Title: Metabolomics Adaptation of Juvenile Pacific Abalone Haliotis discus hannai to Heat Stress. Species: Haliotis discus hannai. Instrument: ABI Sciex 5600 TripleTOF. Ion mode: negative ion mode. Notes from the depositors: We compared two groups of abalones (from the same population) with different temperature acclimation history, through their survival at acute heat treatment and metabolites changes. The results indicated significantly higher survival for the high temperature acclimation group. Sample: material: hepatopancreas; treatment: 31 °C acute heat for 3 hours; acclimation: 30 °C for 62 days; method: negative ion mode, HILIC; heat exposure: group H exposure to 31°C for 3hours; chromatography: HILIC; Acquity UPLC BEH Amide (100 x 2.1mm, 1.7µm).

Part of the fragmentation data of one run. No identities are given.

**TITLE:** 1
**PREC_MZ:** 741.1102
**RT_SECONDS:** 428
Mass	RA (%)
87.0114	3
131.0332	7
157.0159	3
175.0240	43
193.0302	3
291.0131	3
351.0528	100
463.0084	7
680.9989	7
703.2846	7

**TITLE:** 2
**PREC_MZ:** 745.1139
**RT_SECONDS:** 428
Mass	RA (%)
87.0088	21
103.0015	21
175.0222	25
351.0607	25
393.0229	25
542.1555	50
727.0654	100
741.0538	25
741.1762	25
741.3101	25

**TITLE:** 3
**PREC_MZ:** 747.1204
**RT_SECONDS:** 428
Mass	RA (%)
175.0296	25
313.0088	12
351.0554	25
373.0353	100
395.0147	12
511.0074	25
571.0471	37
687.0596	50
729.0599	37
745.2295	25

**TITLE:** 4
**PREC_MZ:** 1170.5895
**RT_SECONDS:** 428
Mass	RA (%)
175.0185	43
373.0353	100
395.1739	43
469.0211	43
547.2786	43
553.0403	43
571.0438	43
687.0413	50
747.0990	100
747.2104	50

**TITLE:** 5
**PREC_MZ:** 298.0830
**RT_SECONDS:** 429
Mass	RA (%)
62.9640	4
78.9589	100
80.9620	3
84.9824	3
96.0048	3
96.9683	18
122.9762	3
124.0054	3
182.0047	4
280.0500	4

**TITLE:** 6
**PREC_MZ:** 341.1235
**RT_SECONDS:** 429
Mass	RA (%)
59.0126	100
71.0117	100
73.0403	50
85.0251	50
89.0273	50
116.0664	50
127.0409	50
149.0373	50
161.0494	50
179.0460	50

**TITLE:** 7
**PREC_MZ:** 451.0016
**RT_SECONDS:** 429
Mass	RA (%)
80.9190	100
87.0062	50
96.9614	100
116.9295	100
175.0240	100
182.9444	100
230.9621	100
277.9468	100
294.9532	100
433.3102	100

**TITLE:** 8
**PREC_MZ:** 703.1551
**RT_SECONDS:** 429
Mass	RA (%)
85.0316	1
87.0088	2
115.0015	1
131.0316	5
157.0177	2
175.0240	42
193.0360	4
291.0323	2
351.0554	100
685.2670	1

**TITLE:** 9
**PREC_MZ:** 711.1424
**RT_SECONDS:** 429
Mass	RA (%)
87.0141	16
175.0240	74
351.0580	100
359.0602	24
373.0407	16
595.0774	24
615.1719	16
649.1129	24
693.0992	16
703.2697	16

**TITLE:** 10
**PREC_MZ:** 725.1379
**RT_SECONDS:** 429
Mass	RA (%)
87.0101	6
113.0223	6
175.0259	25
241.0325	13
275.1261	6
285.0199	6
351.0607	41
373.0298	100
374.0483	13
711.1176	25

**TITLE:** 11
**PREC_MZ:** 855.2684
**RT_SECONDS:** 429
Mass	RA (%)
157.0142	2
175.0278	14
323.0227	2
351.0554	100
373.0271	2
503.0397	5
725.1001	2
735.2618	2
749.1938	2
855.2631	7

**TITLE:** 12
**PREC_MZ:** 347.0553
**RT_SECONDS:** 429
Mass	RA (%)
61.9844	4
73.0308	8
78.9578	100
79.9549	4
85.0317	4
96.9684	31
135.0302	17
150.9824	8
210.9983	8
267.0078	8

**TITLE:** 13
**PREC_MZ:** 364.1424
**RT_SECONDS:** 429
Mass	RA (%)
59.0116	100
78.9615	50
85.0317	50
89.0274	50
113.0194	50
114.0166	50
119.0422	50
126.0151	50
154.0559	100
182.0883	50

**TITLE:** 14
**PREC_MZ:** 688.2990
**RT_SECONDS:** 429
Mass	RA (%)
61.9977	86
71.0118	86
83.0529	86
84.0548	86
175.0223	100
190.9837	100
300.0314	100
371.2220	100
600.1382	100
644.1998	100

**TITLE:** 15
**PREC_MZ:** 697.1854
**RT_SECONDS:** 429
Mass	RA (%)
96.9684	50
175.0186	50
193.0381	50
300.0387	50
323.0230	50
325.1760	50
351.0557	50
373.0383	100
375.0414	50
653.2554	100

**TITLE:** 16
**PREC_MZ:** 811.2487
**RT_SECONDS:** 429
Mass	RA (%)
266.1474	25
307.0975	25
351.0583	25
458.0509	25
459.0560	50
645.1846	25
697.1309	100
697.2867	25
724.2041	25
731.2782	25

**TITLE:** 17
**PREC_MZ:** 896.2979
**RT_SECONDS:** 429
Mass	RA (%)
72.9996	2
175.0242	10
193.0362	2
273.8179	2
350.0585	2
351.0531	100
373.0274	2
544.0522	2
811.2578	5
818.2816	2

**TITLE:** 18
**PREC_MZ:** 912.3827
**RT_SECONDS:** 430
Mass	RA (%)
175.0298	33
333.1202	67
351.0636	100
596.2029	33
610.1323	67
611.1844	33
822.3146	33
834.1603	33
852.1965	33
853.2266	33

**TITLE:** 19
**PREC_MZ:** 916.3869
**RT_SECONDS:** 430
Mass	RA (%)
142.0446	25
154.0594	25
300.0362	25
351.0504	25
371.0677	50
373.0247	25
563.9738	25
729.2350	50
886.3105	25
912.3629	100

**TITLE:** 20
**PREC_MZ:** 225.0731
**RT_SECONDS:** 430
Mass	RA (%)
42.0024	21
59.0137	43
61.9866	9
75.0136	11
78.9603	21
80.9165	11
81.0316	21
83.0529	100
98.9910	11
149.0117	11

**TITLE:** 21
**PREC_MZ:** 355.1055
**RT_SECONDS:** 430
Mass	RA (%)
61.9844	25
73.0284	100
83.0145	25
85.0278	50
89.0274	25
99.0049	50
101.0259	75
113.0254	50
115.0001	25
175.0242	50

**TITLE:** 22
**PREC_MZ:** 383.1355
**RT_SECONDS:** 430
Mass	RA (%)
59.0159	67
71.0129	33
72.9912	33
78.9565	100
83.0503	33
87.0076	33
89.0234	67
113.0239	67
119.0345	33
365.0743	67

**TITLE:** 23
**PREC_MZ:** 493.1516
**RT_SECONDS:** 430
Mass	RA (%)
59.0126	100
60.9981	29
63.9346	29
234.9733	33
243.1011	33
255.0950	33
313.0090	33
317.0998	67
319.1576	33
373.0736	33

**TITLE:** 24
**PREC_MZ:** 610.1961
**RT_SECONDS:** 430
Mass	RA (%)
61.9855	67
124.0086	67
157.0301	33
157.9949	33
161.0459	100
166.0165	100
179.0480	33
204.0948	33
250.0365	67
383.1155	67

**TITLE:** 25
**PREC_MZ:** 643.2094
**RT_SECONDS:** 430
Mass	RA (%)
124.0102	33
138.9663	33
142.0513	33
300.0460	100
301.0570	67
380.9565	33
463.1147	33
467.1729	33
563.2131	100
610.1496	67

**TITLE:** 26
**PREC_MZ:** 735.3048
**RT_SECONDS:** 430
Mass	RA (%)
114.0481	21
216.0498	50
257.0785	50
274.1040	100
478.1625	25
481.9867	25
514.1768	25
532.1765	75
643.1836	50
675.2212	25

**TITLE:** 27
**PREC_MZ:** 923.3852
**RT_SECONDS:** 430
Mass	RA (%)
144.0649	29
355.0243	29
370.1397	29
378.0328	33
665.2599	33
697.1346	33
735.0414	33
735.2510	100
843.2073	67
920.5097	33

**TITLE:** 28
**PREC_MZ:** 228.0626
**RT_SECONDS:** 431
Mass	RA (%)
59.0179	43
61.9898	43
71.0531	43
85.0315	43
98.0228	100
114.0269	43
125.0277	43
128.1122	43
136.9556	43
148.9703	43

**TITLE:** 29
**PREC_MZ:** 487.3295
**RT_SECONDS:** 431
Mass	RA (%)
61.9843	100
68.0216	86
96.0047	86
96.9599	86
116.9355	100
145.0632	100
297.0709	100
302.1083	100
357.1106	100
443.1324	100

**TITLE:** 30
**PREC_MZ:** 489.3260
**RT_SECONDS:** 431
Mass	RA (%)
61.9887	100
72.9946	17
125.0041	17
129.0236	17
146.0415	20
408.2762	20
426.2915	40
445.1374	20
487.2946	40
489.3194	40

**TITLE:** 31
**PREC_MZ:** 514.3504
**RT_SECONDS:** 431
Mass	RA (%)
45.9947	1
61.9887	100
452.3295	2

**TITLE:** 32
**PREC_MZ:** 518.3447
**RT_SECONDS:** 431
Mass	RA (%)
61.9876	100
63.9918	9
119.0144	9
175.0202	9
183.0791	9
258.0433	9
259.0104	9
336.0809	9
362.0806	9
455.3022	27

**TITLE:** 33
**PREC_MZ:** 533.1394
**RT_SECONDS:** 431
Mass	RA (%)
61.9909	20
80.9139	80
89.0232	20
102.9986	20
160.0058	20
186.0440	20
191.0184	20
228.0410	100
304.0533	80
470.2876	80

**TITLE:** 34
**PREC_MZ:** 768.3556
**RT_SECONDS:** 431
Mass	RA (%)
145.0514	20
300.0211	20
304.0460	20
401.1575	20
470.2785	20
560.2112	40
604.2409	20
667.2646	40
708.0810	40
724.2823	100

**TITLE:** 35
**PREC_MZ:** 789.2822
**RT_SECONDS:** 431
Mass	RA (%)
61.9932	25
194.9050	21
244.1206	25
285.1786	25
669.2191	25
687.2174	25
724.2974	25
729.1882	25
768.3036	100
771.3098	25

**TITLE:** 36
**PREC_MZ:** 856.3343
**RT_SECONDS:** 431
Mass	RA (%)
175.0183	33
311.1689	100
351.0551	33
352.0616	33
495.1841	67
496.1916	33
736.0616	33
736.1721	33
789.2095	67
789.3319	33

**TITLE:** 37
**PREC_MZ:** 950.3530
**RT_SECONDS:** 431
Mass	RA (%)
324.0259	43
343.9819	43
351.0577	43
363.0171	43
365.1247	43
405.2011	43
488.0922	43
856.2941	100
856.4299	50
860.6917	50

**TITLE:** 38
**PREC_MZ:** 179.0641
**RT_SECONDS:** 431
Mass	RA (%)
56.9983	29
59.0147	100
75.0074	33
76.9711	29
90.9750	33
91.9601	29
96.9558	29
99.0104	29
160.9725	29

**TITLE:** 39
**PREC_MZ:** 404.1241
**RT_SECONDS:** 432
Mass	RA (%)
45.9947	2
61.9876	100
89.0259	3
341.1053	2

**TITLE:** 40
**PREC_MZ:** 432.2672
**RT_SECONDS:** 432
Mass	RA (%)
45.9918	2
59.0168	2
61.9865	100
63.9188	2
87.0100	2
178.0149	2
258.1494	2
313.0184	2
369.1934	4
372.0178	2

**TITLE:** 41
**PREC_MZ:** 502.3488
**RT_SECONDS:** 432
Mass	RA (%)
61.9887	100
85.0251	6
87.0074	6
95.0104	6
205.9981	7
208.0261	13
369.1664	7
422.3170	7
458.2426	13
484.2036	7

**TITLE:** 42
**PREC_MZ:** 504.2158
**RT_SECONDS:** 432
Mass	RA (%)
61.9898	100
101.0201	75
128.0310	50
133.0143	50
161.0456	75
296.0956	50
340.1171	50
425.1259	75
469.1607	100
486.1816	75

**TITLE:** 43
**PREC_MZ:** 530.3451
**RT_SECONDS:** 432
Mass	RA (%)
61.9909	100
94.0281	12
95.0145	12
97.0278	12
99.0453	12
111.0217	12
124.0052	14
466.3372	14
467.2116	14
504.1240	14

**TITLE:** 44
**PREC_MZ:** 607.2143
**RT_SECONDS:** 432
Mass	RA (%)
61.9876	100
113.0192	2
119.0343	3
154.9798	2
179.0627	2
265.0567	2
364.1184	3
483.3196	7
571.1171	3
605.2985	2

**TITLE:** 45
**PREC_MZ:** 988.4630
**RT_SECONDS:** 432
Mass	RA (%)
61.9898	100
161.0385	50
275.0909	43
285.1264	43
324.1423	43
405.0992	43
484.1541	50
607.1877	100
866.2416	50
868.2322	50

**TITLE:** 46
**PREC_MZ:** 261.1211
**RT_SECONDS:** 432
Mass	RA (%)
59.0136	86
60.9915	86
61.9899	86
87.0520	100
100.0057	86
102.0581	86
114.0600	86
128.0390	100
129.0205	100
182.0804	100

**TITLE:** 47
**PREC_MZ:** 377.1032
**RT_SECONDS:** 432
Mass	RA (%)
59.0115	50
60.0154	43
60.9959	43
61.9888	43
81.9538	43
83.0502	43
87.0101	43
179.0553	50
255.2248	100
333.1813	50

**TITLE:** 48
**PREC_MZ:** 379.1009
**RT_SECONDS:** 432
Mass	RA (%)
42.9991	86
61.9865	86
74.0260	86
78.9602	86
81.0340	86
116.9264	100
174.9496	100
264.1151	100
335.1877	100
343.2084	100

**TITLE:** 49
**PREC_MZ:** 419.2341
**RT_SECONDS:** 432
Mass	RA (%)
61.9865	61
71.0117	8
78.9539	10
109.0289	10
225.1662	10
238.9881	19
241.0106	10
259.0082	10
339.2004	19
356.2164	100

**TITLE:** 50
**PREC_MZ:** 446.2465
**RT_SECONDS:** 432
Mass	RA (%)
61.9865	100
80.9645	40
95.0529	17
113.0253	17
117.9269	17
141.0179	40
226.0422	20
229.1034	20
368.1547	20
428.1041	20

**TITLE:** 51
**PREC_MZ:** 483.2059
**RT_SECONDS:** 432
Mass	RA (%)
59.0136	100
87.0101	67
95.9552	33
112.9551	33
124.0053	33
141.0212	100
142.0494	33
235.0828	67
240.1278	33
341.1054	100

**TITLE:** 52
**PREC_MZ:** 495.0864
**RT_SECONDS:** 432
Mass	RA (%)
72.9947	67
87.0035	33
113.0283	33
122.9793	67
124.0053	67
131.0492	33
175.0240	100
193.0359	100
319.0317	67
483.3167	67

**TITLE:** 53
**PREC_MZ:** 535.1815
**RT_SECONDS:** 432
Mass	RA (%)
60.0186	29
61.9888	67
72.9983	29
78.9577	29
94.9748	29
98.9545	29
142.0461	29
170.0256	67
332.0741	100
472.2769	33

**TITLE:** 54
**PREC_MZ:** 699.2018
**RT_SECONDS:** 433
Mass	RA (%)
85.0342	29
112.9834	29
141.0112	33
153.9720	33
195.0542	100
301.0444	33
332.0639	33
547.0745	33
619.2109	67
681.1673	33

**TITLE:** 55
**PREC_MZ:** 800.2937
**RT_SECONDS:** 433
Mass	RA (%)
59.0061	29
98.0215	29
101.0215	29
127.0598	29
166.0199	29
578.9929	33
619.2214	33
699.1758	100
756.2143	33
760.1922	33

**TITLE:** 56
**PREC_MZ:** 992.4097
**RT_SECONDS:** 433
Mass	RA (%)
167.9904	29
345.1768	29
396.0765	29
418.0539	29
609.2050	67
789.2415	33
800.2629	67
912.3150	100
989.0803	33
989.2483	67

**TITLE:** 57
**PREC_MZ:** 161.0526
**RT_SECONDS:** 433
Mass	RA (%)
59.0169	100
60.9959	33
71.0164	29
101.0625	67
103.0500	29
117.0374	29
146.0484	29

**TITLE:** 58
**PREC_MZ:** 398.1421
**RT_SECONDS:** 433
Mass	RA (%)
61.9888	100
72.0135	29
74.0321	29
78.9577	29
96.9614	33
101.0230	29
108.0422	29
115.0512	29
174.9534	33
338.2048	33

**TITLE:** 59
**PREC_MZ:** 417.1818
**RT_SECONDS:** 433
Mass	RA (%)
61.9877	100
78.9602	100
128.0343	33
145.0549	33
159.0067	33
174.9460	33
181.0750	33
199.0747	67
270.1050	100
381.1400	67

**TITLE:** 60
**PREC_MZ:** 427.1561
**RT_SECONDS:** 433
Mass	RA (%)
59.0147	33
61.9921	29
78.9589	29
95.9511	29
96.9753	29
178.0488	33
263.0885	33
302.0060	67
307.0972	100
417.1581	33

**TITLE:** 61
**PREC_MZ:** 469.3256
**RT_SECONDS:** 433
Mass	RA (%)
61.9943	50
78.9589	100
111.0203	100
179.0648	50
210.9981	100
221.0689	50
243.1688	50
270.0473	50
307.0874	100
331.0814	50

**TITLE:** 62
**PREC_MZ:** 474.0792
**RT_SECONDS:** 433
Mass	RA (%)
61.9899	12
87.0049	12
115.0030	25
132.0292	37
182.0085	100
192.0298	12
193.0262	12
238.0007	25
280.0100	12
456.0466	25

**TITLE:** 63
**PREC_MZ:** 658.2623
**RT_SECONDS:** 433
Mass	RA (%)
61.9855	100
101.0216	67
112.9491	33
161.0600	67
221.0605	33
383.1207	100
440.3210	33
538.0567	33
578.2562	67
595.3962	33

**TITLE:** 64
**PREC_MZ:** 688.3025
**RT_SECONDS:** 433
Mass	RA (%)
73.0319	43
113.0358	43
115.0030	43
140.0301	43
184.0503	43
207.0100	43
217.0877	43
236.0989	50
658.1992	100
658.4047	50

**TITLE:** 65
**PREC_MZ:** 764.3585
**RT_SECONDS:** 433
Mass	RA (%)
126.0575	21
143.0074	21
156.9913	21
180.0270	25
202.0720	21
311.1617	25
312.1764	50
688.2684	100
704.1345	25
746.2272	25

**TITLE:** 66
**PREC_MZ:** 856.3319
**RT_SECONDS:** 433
Mass	RA (%)
200.0514	33
311.1741	33
351.0554	33
352.0619	67
373.0271	33
536.8936	33
589.0387	33
764.3286	100
776.3221	67
838.2192	33

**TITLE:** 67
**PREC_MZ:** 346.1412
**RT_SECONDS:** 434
Mass	RA (%)
61.9877	50
78.9589	100
79.9586	21
82.0276	21
84.0457	21
86.0232	21
128.0359	50
155.0778	25
194.9993	50
199.0786	25

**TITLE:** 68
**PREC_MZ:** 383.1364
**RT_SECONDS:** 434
Mass	RA (%)
59.0126	100
61.9866	50
72.9959	50
78.9614	50
89.0246	50
113.0268	50
119.0374	50
123.9850	50
134.0439	100
161.0350	50

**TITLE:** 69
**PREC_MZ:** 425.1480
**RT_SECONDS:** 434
Mass	RA (%)
41.9969	43
59.0147	100
61.9899	50
71.0152	43
75.0075	43
78.9177	43
80.9126	43
89.0220	100
96.9711	50
119.0328	100

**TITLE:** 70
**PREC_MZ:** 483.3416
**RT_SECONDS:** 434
Mass	RA (%)
72.9923	43
83.0528	50
101.0300	100
113.0253	50
140.9862	50
143.0427	50
240.1235	50
272.0647	50
309.1644	50
356.2403	50

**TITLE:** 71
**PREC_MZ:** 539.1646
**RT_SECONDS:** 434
Mass	RA (%)
85.9945	33
119.0313	33
161.0422	100
179.0515	67
221.0626	67
263.0816	67
305.0860	67
383.1233	100
483.3199	67
503.1593	67

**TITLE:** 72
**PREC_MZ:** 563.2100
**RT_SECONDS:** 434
Mass	RA (%)
89.0273	13
101.0244	35
161.0422	100
179.0553	74
221.0667	25
234.0648	13
263.0793	13
328.1091	13
383.1206	32
503.1719	37

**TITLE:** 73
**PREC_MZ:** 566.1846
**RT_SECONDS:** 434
Mass	RA (%)
61.9888	100
143.0343	3
161.0457	5
179.0572	4
261.0614	3
263.0702	3
304.0633	7
306.0883	4
341.1081	4
383.1206	4

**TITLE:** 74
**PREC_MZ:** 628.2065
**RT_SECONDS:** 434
Mass	RA (%)
61.9899	20
79.9573	20
99.9270	8
113.0268	8
122.9840	10
124.0085	100
125.9644	8
161.0440	8
197.0771	8
566.0609	10

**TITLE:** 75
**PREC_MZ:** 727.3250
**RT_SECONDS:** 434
Mass	RA (%)
149.0304	33
322.9721	33
333.1045	33
425.1493	33
475.1491	33
487.0902	33
519.1913	67
563.2192	67
639.2330	67
683.2560	100

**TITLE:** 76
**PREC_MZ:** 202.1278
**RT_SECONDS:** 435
Mass	RA (%)
42.0006	29
59.0169	100
60.0175	29
65.0167	29
73.0391	29
78.9602	29
83.9916	29
86.0206	29
94.0322	29
95.0297	29

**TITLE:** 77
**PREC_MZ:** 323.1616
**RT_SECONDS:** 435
Mass	RA (%)
73.0295	9
78.9564	53
96.9683	100
111.0188	14
138.9794	19
145.0972	9
150.9805	9
158.9589	9
203.1020	31
211.0021	23

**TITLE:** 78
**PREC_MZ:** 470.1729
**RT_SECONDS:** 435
Mass	RA (%)
78.9552	25
89.0273	25
113.0223	100
115.0030	25
166.0870	50
189.0502	25
207.0423	25
210.9980	25
229.1566	25
249.0639	100

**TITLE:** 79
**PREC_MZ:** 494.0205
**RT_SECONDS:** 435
Mass	RA (%)
61.9866	67
85.0277	33
115.0000	33
121.0204	33
122.9731	67
124.0131	33
182.0122	67
219.9753	100
359.9660	67
470.2879	67

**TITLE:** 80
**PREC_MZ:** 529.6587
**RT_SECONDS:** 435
Mass	RA (%)
61.9899	100
96.9545	50
126.0007	43
134.9876	43
157.0000	43
164.0396	43
278.0850	100
371.1566	50
467.1754	50
467.3121	50

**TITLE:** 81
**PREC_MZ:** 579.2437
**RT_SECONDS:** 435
Mass	RA (%)
61.9821	7
87.0114	7
104.0367	7
144.0630	7
188.0950	14
201.0484	7
219.0613	100
245.0812	7
377.1367	20
535.2244	20

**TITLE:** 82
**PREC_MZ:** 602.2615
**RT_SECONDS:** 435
Mass	RA (%)
64.9555	29
89.0233	29
96.9586	29
100.0423	29
113.0223	29
149.9944	33
219.0592	100
377.1449	33
539.3841	33
584.2325	33

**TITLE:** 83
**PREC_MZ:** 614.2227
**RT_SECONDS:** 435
Mass	RA (%)
87.0062	43
96.9586	43
111.0188	43
115.8818	43
117.9803	43
139.0374	100
318.0686	50
386.1247	50
570.1775	50
602.2532	50

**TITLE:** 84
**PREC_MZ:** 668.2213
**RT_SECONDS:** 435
Mass	RA (%)
61.9855	67
103.0044	29
218.0827	100
325.1908	33
341.0951	33
449.1791	33
614.2449	33
624.2674	33
650.2159	33
650.3808	33

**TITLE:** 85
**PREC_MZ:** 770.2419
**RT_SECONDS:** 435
Mass	RA (%)
61.9843	86
120.0392	86
135.9658	86
149.0578	86
166.0127	86
547.2061	100
668.1802	100
688.2313	100
726.2999	100
752.2316	100

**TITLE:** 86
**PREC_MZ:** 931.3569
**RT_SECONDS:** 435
Mass	RA (%)
61.9877	43
142.0226	43
157.0106	43
210.0703	43
272.0068	43
478.0329	100
770.1750	50
770.2920	100
811.2049	50
871.1794	50

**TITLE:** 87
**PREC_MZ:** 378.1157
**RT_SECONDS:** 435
Mass	RA (%)
61.9887	50
78.9589	50
128.0311	50
143.0493	100
156.9418	50
174.9588	100
179.0345	50
254.0743	50
341.9935	50
360.0218	50

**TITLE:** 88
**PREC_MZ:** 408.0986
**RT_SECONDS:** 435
Mass	RA (%)
61.9865	100
80.9227	50
87.0074	100
113.0252	50
128.0342	50
157.0105	50
170.0438	100
188.0486	50
201.0423	50
372.2455	100

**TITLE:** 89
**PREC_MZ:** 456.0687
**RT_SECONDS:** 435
Mass	RA (%)
79.9598	3
136.0050	8
138.0234	14
157.0158	4
182.0121	100
192.0316	5
218.0120	4
238.0049	3
273.0274	2
340.0342	11

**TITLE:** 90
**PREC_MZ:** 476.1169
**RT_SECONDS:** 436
Mass	RA (%)
74.0284	12
78.9614	12
182.0121	100
273.0297	24
275.0303	35
280.0168	24
340.0368	24
357.0841	24
389.0682	35
456.0492	35

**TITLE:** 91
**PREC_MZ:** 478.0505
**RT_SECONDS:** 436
Mass	RA (%)
85.0303	2
87.0100	5
115.0044	2
125.0230	2
138.0201	2
157.0087	5
182.0121	5
203.9941	100
273.0251	5
434.1381	5

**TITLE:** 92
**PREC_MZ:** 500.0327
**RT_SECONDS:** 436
Mass	RA (%)
121.0374	33
136.9836	33
141.0145	67
182.0159	33
185.0085	33
203.9941	100
257.9936	33
295.0108	67
313.9864	67
440.1319	100

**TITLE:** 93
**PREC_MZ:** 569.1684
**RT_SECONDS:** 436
Mass	RA (%)
99.9270	20
116.9279	100
204.0142	20
305.0564	20
311.1614	40
322.9669	40
349.0699	20
352.0722	20
379.1094	20
500.1719	20

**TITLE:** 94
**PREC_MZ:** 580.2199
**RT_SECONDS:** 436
Mass	RA (%)
87.0035	25
122.9761	50
179.0590	50
240.9538	25
338.9829	25
346.0597	25
378.1578	25
498.0339	25
562.1821	100
569.1206	50

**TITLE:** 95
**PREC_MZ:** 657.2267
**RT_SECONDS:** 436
Mass	RA (%)
87.0114	43
124.0052	43
127.9563	43
274.0989	50
541.2425	50
562.1688	50
577.1107	50
577.2457	100
580.1937	50
595.3786	50

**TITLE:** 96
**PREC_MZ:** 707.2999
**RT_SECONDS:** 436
Mass	RA (%)
113.0192	29
186.0709	33
226.9071	29
265.1368	29
272.0762	67
279.1004	29
434.1732	100
587.0481	33
657.1860	67
689.2488	67

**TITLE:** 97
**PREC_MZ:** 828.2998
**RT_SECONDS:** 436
Mass	RA (%)
61.9865	43
88.0408	43
96.9558	43
113.0207	43
141.0128	43
162.9218	43
175.0443	43
177.0469	43
323.0174	50
707.2922	100

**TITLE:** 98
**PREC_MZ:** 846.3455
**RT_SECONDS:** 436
Mass	RA (%)
141.0111	43
151.9974	43
179.0439	43
184.0083	43
184.9913	43
250.0294	43
643.2181	100
802.2197	50
828.2315	50
828.4499	50

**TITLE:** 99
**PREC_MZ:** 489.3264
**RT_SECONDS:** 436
Mass	RA (%)
59.0126	50
61.9921	75
74.0297	21
89.0233	21
100.0381	21
116.9219	21
259.1101	50
379.1016	25
426.2948	100
445.1467	25

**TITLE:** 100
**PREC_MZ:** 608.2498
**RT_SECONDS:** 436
Mass	RA (%)
61.9888	33
80.9708	29
124.0007	33
125.0042	29
275.0888	33
295.0087	33
426.2977	67
489.2141	33
548.2193	33
590.1956	100
